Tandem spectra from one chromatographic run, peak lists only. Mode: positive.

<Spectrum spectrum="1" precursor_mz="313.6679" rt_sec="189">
<peaks>
<p m_z="86.094" abundance="13"/>
<p m_z="116.069" abundance="52"/>
<p m_z="118.036" abundance="5"/>
<p m_z="160.048" abundance="9"/>
<p m_z="161.056" abundance="10"/>
<p m_z="178.059" abundance="75"/>
<p m_z="183.144" abundance="11"/>
<p m_z="188.047" abundance="14"/>
<p m_z="206.054" abundance="60"/>
<p m_z="207.061" abundance="6"/>
<p m_z="211.144" abundance="5"/>
<p m_z="231.085" abundance="5"/>
<p m_z="269.130" abundance="4"/>
<p m_z="273.133" abundance="100"/>
<p m_z="274.133" abundance="9"/>
<p m_z="301.129" abundance="68"/>
<p m_z="302.126" abundance="8"/>
</peaks>
</Spectrum>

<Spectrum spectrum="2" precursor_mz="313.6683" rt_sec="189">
<peaks>
<p m_z="86.096" abundance="19"/>
<p m_z="116.068" abundance="70"/>
<p m_z="132.048" abundance="10"/>
<p m_z="136.006" abundance="5"/>
<p m_z="136.047" abundance="5"/>
<p m_z="137.054" abundance="6"/>
<p m_z="137.075" abundance="4"/>
<p m_z="160.030" abundance="7"/>
<p m_z="160.051" abundance="39"/>
<p m_z="178.060" abundance="100"/>
<p m_z="179.063" abundance="14"/>
<p m_z="183.153" abundance="8"/>
<p m_z="185.068" abundance="4"/>
<p m_z="188.046" abundance="8"/>
<p m_z="189.038" abundance="6"/>
<p m_z="193.092" abundance="6"/>
<p m_z="205.074" abundance="8"/>
<p m_z="206.054" abundance="51"/>
<p m_z="207.042" abundance="4"/>
<p m_z="207.061" abundance="5"/>
<p m_z="240.078" abundance="4"/>
<p m_z="273.132" abundance="78"/>
<p m_z="274.140" abundance="24"/>
<p m_z="290.117" abundance="7"/>
<p m_z="301.130" abundance="44"/>
<p m_z="302.128" abundance="8"/>
</peaks>
</Spectrum>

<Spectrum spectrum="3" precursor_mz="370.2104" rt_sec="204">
<peaks>
<p m_z="86.097" abundance="11"/>
<p m_z="154.023" abundance="8"/>
<p m_z="167.040" abundance="7"/>
<p m_z="170.061" abundance="8"/>
<p m_z="178.060" abundance="71"/>
<p m_z="187.061" abundance="11"/>
<p m_z="188.049" abundance="14"/>
<p m_z="189.951" abundance="8"/>
<p m_z="206.048" abundance="24"/>
<p m_z="207.050" abundance="7"/>
<p m_z="211.143" abundance="9"/>
<p m_z="218.940" abundance="9"/>
<p m_z="219.104" abundance="7"/>
<p m_z="222.174" abundance="10"/>
<p m_z="229.149" abundance="57"/>
<p m_z="273.133" abundance="86"/>
<p m_z="274.142" abundance="18"/>
<p m_z="285.882" abundance="7"/>
<p m_z="299.135" abundance="9"/>
<p m_z="301.129" abundance="100"/>
<p m_z="302.134" abundance="13"/>
<p m_z="303.122" abundance="11"/>
<p m_z="323.099" abundance="10"/>
<p m_z="324.999" abundance="7"/>
<p m_z="329.122" abundance="7"/>
<p m_z="340.103" abundance="9"/>
<p m_z="341.099" abundance="11"/>
<p m_z="353.268" abundance="7"/>
</peaks>
</Spectrum>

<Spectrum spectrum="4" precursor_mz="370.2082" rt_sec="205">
<peaks>
<p m_z="86.094" abundance="10"/>
<p m_z="160.044" abundance="7"/>
<p m_z="178.058" abundance="65"/>
<p m_z="178.082" abundance="7"/>
<p m_z="183.149" abundance="14"/>
<p m_z="188.041" abundance="10"/>
<p m_z="195.114" abundance="6"/>
<p m_z="195.143" abundance="5"/>
<p m_z="206.056" abundance="46"/>
<p m_z="220.047" abundance="5"/>
<p m_z="226.112" abundance="7"/>
<p m_z="229.155" abundance="69"/>
<p m_z="242.144" abundance="5"/>
<p m_z="248.127" abundance="10"/>
<p m_z="272.887" abundance="5"/>
<p m_z="273.136" abundance="100"/>
<p m_z="274.136" abundance="17"/>
<p m_z="275.117" abundance="5"/>
<p m_z="285.122" abundance="5"/>
<p m_z="301.127" abundance="64"/>
<p m_z="302.130" abundance="15"/>
<p m_z="303.113" abundance="11"/>
<p m_z="305.032" abundance="14"/>
<p m_z="323.037" abundance="9"/>
<p m_z="324.197" abundance="6"/>
<p m_z="329.009" abundance="5"/>
<p m_z="342.102" abundance="5"/>
<p m_z="363.184" abundance="6"/>
</peaks>
</Spectrum>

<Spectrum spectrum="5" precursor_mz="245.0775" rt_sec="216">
<peaks>
<p m_z="74.930" abundance="4"/>
<p m_z="98.060" abundance="8"/>
<p m_z="111.043" abundance="4"/>
<p m_z="112.991" abundance="7"/>
<p m_z="115.957" abundance="6"/>
<p m_z="120.082" abundance="17"/>
<p m_z="127.041" abundance="4"/>
<p m_z="129.109" abundance="7"/>
<p m_z="132.979" abundance="5"/>
<p m_z="133.987" abundance="4"/>
<p m_z="137.012" abundance="5"/>
<p m_z="149.018" abundance="5"/>
<p m_z="153.068" abundance="6"/>
<p m_z="162.994" abundance="6"/>
<p m_z="179.003" abundance="3"/>
<p m_z="180.032" abundance="6"/>
<p m_z="189.138" abundance="5"/>
<p m_z="194.012" abundance="4"/>
<p m_z="196.137" abundance="5"/>
<p m_z="205.077" abundance="8"/>
<p m_z="217.137" abundance="9"/>
<p m_z="220.914" abundance="4"/>
<p m_z="222.029" abundance="4"/>
<p m_z="223.014" abundance="4"/>
<p m_z="225.039" abundance="7"/>
<p m_z="226.111" abundance="5"/>
<p m_z="243.296" abundance="4"/>
<p m_z="245.077" abundance="100"/>
</peaks>
</Spectrum>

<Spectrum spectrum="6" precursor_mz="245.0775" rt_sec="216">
<peaks>
<p m_z="98.058" abundance="3"/>
<p m_z="120.082" abundance="11"/>
<p m_z="123.089" abundance="6"/>
<p m_z="126.077" abundance="5"/>
<p m_z="129.021" abundance="4"/>
<p m_z="136.925" abundance="2"/>
<p m_z="139.998" abundance="3"/>
<p m_z="149.000" abundance="4"/>
<p m_z="174.060" abundance="2"/>
<p m_z="181.094" abundance="4"/>
<p m_z="183.147" abundance="5"/>
<p m_z="185.069" abundance="3"/>
<p m_z="199.983" abundance="3"/>
<p m_z="201.079" abundance="3"/>
<p m_z="209.083" abundance="3"/>
<p m_z="213.070" abundance="4"/>
<p m_z="213.972" abundance="3"/>
<p m_z="215.092" abundance="3"/>
<p m_z="216.112" abundance="3"/>
<p m_z="237.096" abundance="4"/>
<p m_z="238.971" abundance="2"/>
<p m_z="239.122" abundance="4"/>
<p m_z="240.993" abundance="2"/>
<p m_z="243.054" abundance="2"/>
<p m_z="245.080" abundance="100"/>
</peaks>
</Spectrum>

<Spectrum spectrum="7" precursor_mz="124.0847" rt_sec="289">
<peaks>
<p m_z="84.961" abundance="6"/>
<p m_z="106.069" abundance="16"/>
<p m_z="116.970" abundance="5"/>
<p m_z="124.085" abundance="100"/>
</peaks>
</Spectrum>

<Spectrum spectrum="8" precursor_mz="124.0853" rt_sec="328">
<peaks>
<p m_z="83.055" abundance="9"/>
<p m_z="116.967" abundance="4"/>
<p m_z="124.086" abundance="100"/>
</peaks>
</Spectrum>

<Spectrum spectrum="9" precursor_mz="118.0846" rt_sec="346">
<peaks>
<p m_z="76.931" abundance="9"/>
<p m_z="94.944" abundance="10"/>
<p m_z="115.967" abundance="5"/>
<p m_z="118.085" abundance="100"/>
</peaks>
</Spectrum>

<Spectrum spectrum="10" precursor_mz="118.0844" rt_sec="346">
<peaks>
<p m_z="76.933" abundance="8"/>
<p m_z="90.899" abundance="4"/>
<p m_z="94.943" abundance="3"/>
<p m_z="96.996" abundance="3"/>
<p m_z="112.948" abundance="5"/>
<p m_z="118.085" abundance="100"/>
</peaks>
</Spectrum>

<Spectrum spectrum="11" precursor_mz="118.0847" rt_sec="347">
<peaks>
<p m_z="94.943" abundance="8"/>
<p m_z="104.936" abundance="7"/>
<p m_z="114.956" abundance="8"/>
<p m_z="118.084" abundance="100"/>
</peaks>
</Spectrum>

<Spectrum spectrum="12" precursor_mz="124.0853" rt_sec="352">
<peaks>
<p m_z="77.038" abundance="4"/>
<p m_z="83.060" abundance="7"/>
<p m_z="106.070" abundance="8"/>
<p m_z="115.954" abundance="5"/>
<p m_z="115.974" abundance="4"/>
<p m_z="116.972" abundance="5"/>
<p m_z="124.086" abundance="100"/>
</peaks>
</Spectrum>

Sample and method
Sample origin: Escherichia coli
Mass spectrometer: maXis 4G
Medium: tryptic soy broth
Extract: solid-phase extraction, methanol eluate
Material: culture supernatant
Title: AMG Bloom Attack
Accession: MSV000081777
